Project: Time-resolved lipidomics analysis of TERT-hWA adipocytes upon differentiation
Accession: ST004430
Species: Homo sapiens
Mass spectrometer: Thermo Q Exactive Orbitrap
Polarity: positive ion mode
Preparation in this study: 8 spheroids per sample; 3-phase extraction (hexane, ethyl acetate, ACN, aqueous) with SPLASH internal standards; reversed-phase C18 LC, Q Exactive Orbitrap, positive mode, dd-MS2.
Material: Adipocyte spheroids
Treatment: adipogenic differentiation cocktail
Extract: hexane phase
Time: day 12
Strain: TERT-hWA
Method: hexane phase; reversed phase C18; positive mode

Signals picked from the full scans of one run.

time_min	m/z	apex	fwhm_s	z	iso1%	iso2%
17.64	825.638	1.8e5	19	1	55	-
17.64	641.839	6.9e4	48	-	-	-
17.64	261.243	6.5e4	411	-	-	-
17.64	349.061	4.8e4	27	-	-	-
17.64	274.201	4.7e4	54	-	-	-
17.68	515.892	1.3e5	443	-	-	-
17.68	437.876	1.3e5	440	-	-	-
17.68	430.244	8.1e4	38	-	-	-
17.68	923.711	7.8e4	16	-	-	-
17.68	311.256	5.5e4	38	-	-	-
17.68	408.917	4.9e4	35	-	-	-
17.73	863.654	3.7e5	43	-	-	-
17.73	799.623	2.3e5	16	1	47	-
17.73	255.059	1.9e5	51	-	-	-
17.73	478.844	1.8e5	744	-	-	-
17.73	918.757	1.1e5	40	1	59	-
17.73	281.173	8.9e4	508	-	-	-
17.73	925.783	7.6e4	38	-	-	-
17.73	694.833	7.2e4	440	-	-	-
17.73	350.988	6.3e4	38	-	-	-
17.73	560.522	5.8e4	19	-	-	-
17.73	310.913	5.6e4	38	-	-	-
17.73	427.847	5.5e4	16	-	-	-
17.77	849.690	3.8e5	24	-	-	-
17.77	383.204	3.0e5	435	1	19	-
17.77	311.929	1.3e5	448	-	-	-
17.77	309.204	1.3e5	242	-	-	-
17.77	865.661	1.2e5	38	-	-	-
17.77	369.888	1.1e5	717	-	-	-
17.77	422.327	8.5e4	413	-	-	-
17.77	686.440	6.6e4	40	-	-	-
17.77	402.825	6.5e4	92	-	-	-
17.77	271.116	5.9e4	38	-	-	-
17.77	394.302	5.7e4	16	-	-	-
17.77	588.553	5.6e4	24	-	-	-
17.77	536.803	5.5e4	30	-	-	-
17.82	447.905	1.8e5	451	-	-	-
17.82	553.460	1.7e5	32	1	39	-
17.82	546.832	1.6e5	736	-	-	-
17.82	773.607	1.2e5	16	-	-	-
17.82	481.285	8.0e4	35	-	-	-
17.82	415.273	7.2e4	30	-	-	-
17.82	469.330	7.1e4	49	-	-	-
17.82	348.991	6.6e4	40	-	-	-
17.82	269.136	5.3e4	48	-	-	-
17.82	719.855	4.8e4	24	-	-	-
17.86	569.434	4.0e5	40	1	36	-
17.86	490.870	1.5e5	691	-	-	-
17.86	984.744	1.0e5	11	-	-	-
17.86	378.901	8.1e4	691	-	-	-
17.86	428.199	7.9e4	301	-	-	-
17.86	468.816	6.5e4	27	-	-	-
17.86	284.994	6.5e4	51	-	-	-
17.86	913.728	6.2e4	11	-	-	-
17.86	863.753	6.1e4	11	-	-	-
17.86	352.248	6.0e4	49	-	-	-
17.86	927.797	5.6e4	11	-	-	-
17.91	922.786	3.0e5	11	-	-	-
17.91	422.882	1.9e5	451	-	-	-
17.91	342.869	1.9e5	844	-	-	-
17.91	354.895	1.8e5	755	-	-	-
17.91	835.680	1.5e5	19	1	57	-
17.91	328.082	1.1e5	349	-	-	-
17.91	922.841	9.5e4	70	-	-	-
17.91	924.794	8.0e4	11	-	-	-
17.91	567.322	6.7e4	49	-	-	-
17.91	267.158	6.4e4	51	-	-	-
17.91	366.264	6.3e4	32	-	-	-
17.91	276.879	5.9e4	21	-	-	-
17.95	284.910	2.3e5	750	-	-	-
17.95	410.857	2.3e5	446	-	-	-
17.95	344.866	1.1e5	747	-	-	-
17.95	363.252	8.3e4	406	-	-	-
17.95	286.907	7.8e4	744	-	-	-
17.95	299.147	5.8e4	38	-	-	-
17.95	465.378	5.0e4	38	-	-	-
18.00	251.128	6.0e4	89	-	-	-
18.04	726.659	3.3e5	13	1	44	-
18.08	1027.644	3.2e5	13	1	76	-
18.08	934.811	3.2e5	16	1	67	-
18.08	868.789	2.9e5	13	-	-	-
18.08	830.723	2.6e5	46	1	59	-
18.08	908.653	2.4e5	16	-	-	-
18.08	1095.633	1.5e5	13	1	91	-
18.08	575.504	9.9e4	16	-	-	-
18.08	270.279	9.6e4	747	-	-	-
18.08	285.242	4.9e4	21	-	-	-
18.13	819.830	3.7e5	16	-	-	-
18.13	959.650	3.5e5	13	1	70	-
18.13	920.824	2.3e5	30	1	51	-
18.13	883.642	2.3e5	19	1	53	-
18.13	1017.607	1.8e5	13	1	53	-
18.13	803.696	1.5e5	16	-	-	-
18.13	889.763	8.5e4	16	-	-	-
18.13	377.326	7.6e4	62	-	-	-
18.13	391.271	6.8e4	16	-	-	-
18.13	260.194	5.7e4	59	-	-	-
18.17	869.804	1.2e5	11	-	-	-
18.17	295.212	7.3e4	57	-	-	-
18.17	460.306	4.7e4	32	-	-	-
18.22	351.330	1.4e5	62	-	-	-
18.22	840.763	9.8e4	11	-	-	-
18.22	326.254	8.1e4	113	-	-	-
18.22	299.258	7.2e4	76	-	-	-
18.26	792.828	3.0e5	19	-	-	-
18.26	856.739	2.5e5	43	1	66	-
18.26	882.642	2.5e5	27	-	-	-
18.26	908.791	2.2e5	24	1	58	-
18.26	1069.611	2.1e5	14	-	-	-
18.26	991.597	1.7e5	16	-	-	-
18.26	527.435	1.1e5	317	-	-	-
18.26	273.139	8.7e4	806	-	-	-
18.26	411.172	8.5e4	416	-	-	-
18.26	628.500	8.2e4	365	-	-	-
18.26	644.495	7.1e4	502	-	-	-
18.26	304.300	5.1e4	38	-	-	-
18.31	933.636	3.9e5	16	1	51	-
18.31	1001.625	3.2e5	16	1	55	-
18.31	775.682	3.2e5	16	1	39	29
18.31	923.610	1.5e5	14	1	67	-
18.31	914.817	1.2e5	33	1	79	-
18.31	1059.584	8.2e4	14	-	-	-
18.31	563.370	7.7e4	94	-	-	-
18.35	493.425	2.6e5	16	-	-	-
18.35	495.441	9.9e4	11	-	-	-
18.35	582.510	8.9e4	33	-	-	-
18.35	1137.600	8.8e4	11	-	-	-
18.35	261.131	8.7e4	306	-	-	-
18.35	513.420	8.1e4	384	-	-	-
18.35	497.425	6.6e4	54	-	-	-
18.40	766.766	3.1e5	14	1	46	-
18.40	836.768	2.8e5	22	1	68	-
18.40	931.758	7.2e4	16	-	-	-
18.40	388.255	6.9e4	92	-	-	-
18.40	422.290	5.7e4	38	-	-	-
18.44	889.668	2.4e5	22	1	90	-
18.44	928.832	2.0e5	35	-	-	-
18.44	310.223	1.2e5	376	-	-	-
18.44	615.488	6.7e4	14	-	-	-
18.44	290.284	6.6e4	67	-	-	-
18.49	279.232	1.1e5	202	-	-	-
18.49	399.308	9.3e4	285	-	-	-
18.49	594.602	7.1e4	16	-	-	-
18.53	882.752	2.1e5	35	1	63	-
18.53	941.700	1.8e5	14	1	74	37
18.53	315.253	9.9e4	248	-	-	-
18.53	949.801	9.1e4	14	-	-	-
18.53	761.606	8.9e4	11	-	-	-
18.53	286.238	7.0e4	108	-	-	-
18.53	462.146	6.3e4	16	-	-	-
18.53	301.162	6.1e4	33	-	-	-
18.53	646.459	6.1e4	43	-	-	-
18.58	414.313	1.3e5	183	-	-	-
18.58	560.423	1.1e5	154	-	-	-
18.58	929.837	1.1e5	46	-	-	-
18.58	504.361	7.8e4	46	-	-	-
18.58	431.917	7.1e4	51	-	-	-
18.58	400.297	6.1e4	24	-	-	-
18.63	916.834	1.0e5	11	-	-	-
18.67	853.668	4.1e5	19	1	61	24
18.67	908.769	1.5e5	19	1	61	-
18.67	978.848	1.4e5	11	1	58	-
18.67	626.845	8.8e4	603	-	-	-
18.67	271.152	6.7e4	307	-	-	-
18.67	950.870	6.6e4	11	-	-	-
18.67	638.656	6.4e4	51	-	-	-
18.67	272.258	5.4e4	32	-	-	-
18.72	982.729	3.0e5	13	-	-	-
18.72	480.841	1.1e5	41	-	-	-
18.72	372.066	1.0e5	41	-	-	-
18.72	358.251	9.4e4	43	-	-	-
18.72	828.811	9.3e4	49	-	-	-
18.72	559.518	9.0e4	30	-	-	-
18.72	306.243	8.2e4	365	-	-	-
18.72	552.197	8.1e4	505	-	-	-
18.72	573.850	7.8e4	27	-	-	-
18.72	325.221	7.4e4	30	-	-	-
18.72	446.888	6.9e4	27	-	-	-
18.72	256.851	6.5e4	33	-	-	-
18.72	709.516	6.3e4	33	-	-	-
18.76	624.847	2.4e5	49	-	-	-
18.76	760.823	1.4e5	587	-	-	-
18.76	330.009	1.3e5	371	-	-	-
18.76	264.254	1.3e5	510	-	-	-
18.76	288.955	1.1e5	237	-	-	-
18.76	369.888	1.1e5	35	-	-	-
18.76	838.838	9.2e4	411	-	-	-
18.76	616.816	8.4e4	38	-	-	-
18.76	414.183	7.2e4	43	-	-	-
18.76	366.264	7.0e4	38	-	-	-
18.76	694.833	6.3e4	33	-	-	-
18.76	276.879	6.0e4	30	-	-	-
18.76	338.269	5.8e4	14	-	-	-
18.76	270.978	5.4e4	14	-	-	-
18.76	499.905	5.2e4	24	-	-	-
18.81	335.125	3.5e5	35	1	24	-
18.81	692.834	1.9e5	59	-	-	-
18.81	379.916	1.9e5	51	-	-	-
18.81	311.929	1.4e5	48	-	-	-
18.81	795.650	1.2e5	46	-	-	-
